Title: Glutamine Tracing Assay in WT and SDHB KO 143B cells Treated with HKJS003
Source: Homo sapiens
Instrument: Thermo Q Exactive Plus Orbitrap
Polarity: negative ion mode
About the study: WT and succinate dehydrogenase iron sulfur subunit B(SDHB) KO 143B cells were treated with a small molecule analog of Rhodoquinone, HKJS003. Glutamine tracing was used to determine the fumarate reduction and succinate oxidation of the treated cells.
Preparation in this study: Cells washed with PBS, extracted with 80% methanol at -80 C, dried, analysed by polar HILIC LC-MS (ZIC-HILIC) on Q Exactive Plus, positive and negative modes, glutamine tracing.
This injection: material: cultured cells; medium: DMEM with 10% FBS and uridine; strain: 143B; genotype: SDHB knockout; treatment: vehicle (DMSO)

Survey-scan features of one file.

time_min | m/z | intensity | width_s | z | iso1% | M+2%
9.93 | 160.051 | 4.8e5 | 16 | - | - | -
9.93 | 527.958 | 7.6e5 | 12 | 1 | 33 | 30
9.95 | 184.001 | 6.4e5 | 12 | - | - | -
10.00 | 565.048 | 1.9e7 | 13 | 1 | 18 | 5
10.00 | 402.995 | 1.5e6 | 15 | 1 | 11 | 3
10.02 | 96.968 | 1.6e7 | 12 | - | - | -
10.07 | 136.051 | 1.1e6 | 25 | - | - | -
10.07 | 80.964 | 5.8e5 | 9 | - | - | -
10.12 | 78.958 | 4.7e6 | 6 | - | - | -
10.22 | 259.022 | 6.6e6 | 12 | 1 | 7 | -
10.24 | 357.000 | 9.0e5 | 12 | 1 | 9 | 3
10.24 | 358.948 | 8.8e5 | 12 | 1 | 14 | 2
10.26 | 134.048 | 1.6e6 | 7 | - | - | -
10.29 | 303.084 | 1.2e6 | 11 | 1 | 12 | 2
10.34 | 184.985 | 9.8e5 | 25 | - | - | -
10.34 | 274.872 | 6.0e5 | 51 | - | - | -
10.43 | 137.027 | 5.1e5 | 9 | - | - | -
10.48 | 157.122 | 2.8e6 | 97 | - | - | -
10.58 | 106.040 | 8.3e6 | 6 | - | - | -
10.60 | 194.905 | 2.8e6 | 35 | - | - | -
10.65 | 116.927 | 3.6e6 | 68 | - | - | -
10.73 | 106.040 | 6.6e6 | 15 | - | - | -
10.73 | 80.964 | 5.9e5 | 55 | - | - | -
10.80 | 134.048 | 1.1e6 | 78 | - | - | -
10.80 | 622.176 | 7.2e5 | 10 | 1 | 50 | 15
10.80 | 617.160 | 1.5e6 | 11 | 1 | 40 | 11
10.80 | 616.162 | 1.5e6 | 11 | - | - | -
10.80 | 611.146 | 1.1e6 | 11 | 1 | 57 | 23
10.80 | 621.179 | 5.2e5 | 11 | - | - | -
10.82 | 96.959 | 8.6e6 | 6 | - | - | -
10.83 | 247.057 | 6.6e5 | 13 | 1 | 12 | 1
10.87 | 275.018 | 5.8e5 | 16 | 1 | 7 | 1
10.90 | 130.086 | 1.5e6 | 178 | - | - | -
10.90 | 136.051 | 8.6e5 | 9 | - | - | -
10.90 | 196.885 | 7.0e5 | 12 | - | - | -
10.90 | 98.955 | 6.7e5 | 12 | - | - | -
10.92 | 96.959 | 1.5e7 | 10 | - | - | -
10.92 | 194.927 | 3.0e6 | 9 | - | - | -
10.92 | 482.962 | 3.5e6 | 13 | 1 | 10 | 3
10.92 | 504.930 | 5.0e5 | 14 | 1 | 24 | 17
10.97 | 157.122 | 2.8e6 | 17 | - | - | -
11.02 | 115.021 | 1.1e6 | 17 | - | - | -
11.04 | 191.019 | 1.5e7 | 33 | 1 | 15 | 28
11.04 | 195.032 | 1.5e7 | 26 | 1 | 19 | -
11.04 | 194.029 | 3.8e6 | 35 | - | - | -
11.04 | 173.008 | 1.7e6 | 13 | 1 | 14 | 27
11.04 | 111.008 | 1.7e6 | 17 | - | - | -
11.04 | 177.022 | 1.6e6 | 13 | - | - | -
11.04 | 133.032 | 1.1e6 | 13 | - | - | -
11.04 | 129.018 | 1.0e6 | 15 | 1 | 16 | 27
11.04 | 114.018 | 9.3e5 | 20 | - | - | -
11.04 | 85.028 | 6.0e5 | 17 | - | - | -
11.04 | 176.018 | 5.1e5 | 13 | - | - | -
11.11 | 96.968 | 3.3e6 | 109 | - | - | -
11.11 | 78.958 | 1.5e6 | 16 | - | - | -
11.14 | 136.051 | 8.1e5 | 13 | - | - | -
11.16 | 338.989 | 3.3e6 | 19 | 1 | 7 | 3
11.35 | 106.040 | 7.5e6 | 16 | - | - | -
11.35 | 136.051 | 7.2e5 | 12 | - | - | -
11.52 | 106.040 | 6.4e6 | 6 | - | - | -
11.57 | 136.051 | 9.9e5 | 17 | - | - | -
11.60 | 157.122 | 2.8e6 | 22 | - | - | -
11.67 | 370.021 | 6.1e5 | 36 | - | - | -
11.89 | 579.028 | 2.2e6 | 12 | 1 | 18 | -
12.01 | 136.051 | 7.8e5 | 12 | - | - | -
12.13 | 157.123 | 2.6e6 | 12 | - | - | -
12.27 | 136.051 | 8.8e5 | 14 | - | - | -
12.37 | 157.123 | 2.7e6 | 24 | - | - | -
12.37 | 145.097 | 2.3e6 | 20 | 1 | 7 | -
12.51 | 240.051 | 5.0e5 | 10 | 1 | 12 | -
12.52 | 320.063 | 5.5e6 | 11 | 1 | 11 | 3
12.52 | 302.052 | 2.4e6 | 10 | 1 | 12 | 3
12.52 | 325.080 | 6.6e5 | 11 | - | - | -
12.66 | 107.035 | 5.3e6 | 12 | 1 | 4 | -
12.66 | 132.056 | 2.7e6 | 12 | - | - | -
12.66 | 159.067 | 8.7e5 | 13 | - | - | -
12.66 | 149.046 | 4.8e5 | 9 | - | - | -
12.68 | 131.035 | 1.7e6 | 9 | 1 | 6 | 21
12.68 | 122.035 | 1.6e6 | 9 | 1 | 5 | -
12.68 | 148.051 | 1.4e6 | 9 | 1 | 8 | -
12.68 | 136.051 | 1.2e6 | 9 | 1 | 7 | -
12.68 | 134.035 | 1.2e6 | 22 | 1 | 6 | -
12.68 | 157.051 | 1.1e6 | 13 | 1 | 6 | -
12.68 | 163.062 | 9.9e5 | 14 | 1 | 8 | -
12.68 | 107.024 | 7.7e5 | 14 | - | - | -
12.68 | 175.062 | 7.5e5 | 9 | 1 | 8 | -
12.68 | 150.066 | 7.1e5 | 9 | - | - | -
12.68 | 90.008 | 6.8e5 | 7 | - | - | -
12.68 | 108.019 | 6.2e5 | 9 | - | - | -
12.68 | 189.078 | 5.7e5 | 9 | - | - | -
12.68 | 93.008 | 5.3e5 | 9 | - | - | -
12.68 | 160.051 | 5.1e5 | 9 | - | - | -
12.68 | 172.062 | 5.0e5 | 9 | - | - | -
12.71 | 153.066 | 7.6e5 | 24 | 1 | 8 | -
12.90 | 173.104 | 1.9e6 | 22 | - | - | -
12.90 | 136.051 | 7.5e5 | 7 | 1 | 7 | -
12.92 | 106.040 | 7.7e6 | 10 | - | - | -
12.97 | 157.122 | 2.9e6 | 13 | - | - | -
13.09 | 136.051 | 8.8e5 | 9 | - | - | -
13.28 | 272.884 | 7.5e5 | 263 | - | - | -
13.31 | 136.051 | 7.9e5 | 9 | - | - | -
13.40 | 136.051 | 7.2e5 | 6 | - | - | -
13.72 | 157.123 | 2.9e6 | 71 | - | - | -
14.30 | 136.051 | 8.3e5 | 15 | - | - | -
14.35 | 157.122 | 2.9e6 | 19 | - | - | -
14.47 | 106.040 | 7.2e6 | 12 | - | - | -
14.47 | 136.051 | 7.9e5 | 9 | - | - | -
14.59 | 136.051 | 8.8e5 | 4 | - | - | -
14.71 | 136.051 | 1.0e6 | 9 | - | - | -
14.76 | 106.040 | 8.3e6 | 9 | - | - | -
14.76 | 157.123 | 2.9e6 | 23 | - | - | -
14.88 | 136.051 | 7.3e5 | 9 | - | - | -
15.00 | 136.051 | 9.6e5 | 7 | - | - | -
15.12 | 157.123 | 3.0e6 | 36 | - | - | -
15.15 | 106.040 | 8.6e6 | 6 | - | - | -
15.15 | 122.035 | 1.3e6 | 26 | - | - | -
15.15 | 136.051 | 9.9e5 | 19 | - | - | -
15.32 | 122.035 | 1.2e6 | 19 | - | - | -
15.53 | 136.051 | 9.1e5 | 7 | - | - | -
15.61 | 106.040 | 1.1e7 | 23 | - | - | -
15.61 | 122.035 | 1.7e6 | 15 | - | - | -
15.70 | 136.051 | 1.1e6 | 7 | - | - | -
15.82 | 122.035 | 1.5e6 | 12 | - | - | -
15.99 | 106.040 | 9.8e6 | 20 | - | - | -
15.99 | 122.035 | 1.9e6 | 15 | - | - | -
15.99 | 136.051 | 1.3e6 | 9 | - | - | -
16.04 | 157.123 | 3.1e6 | 52 | - | - | -
16.14 | 136.051 | 1.1e6 | 6 | - | - | -
16.21 | 122.035 | 2.3e6 | 19 | - | - | -
16.21 | 94.003 | 4.9e5 | 9 | - | - | -
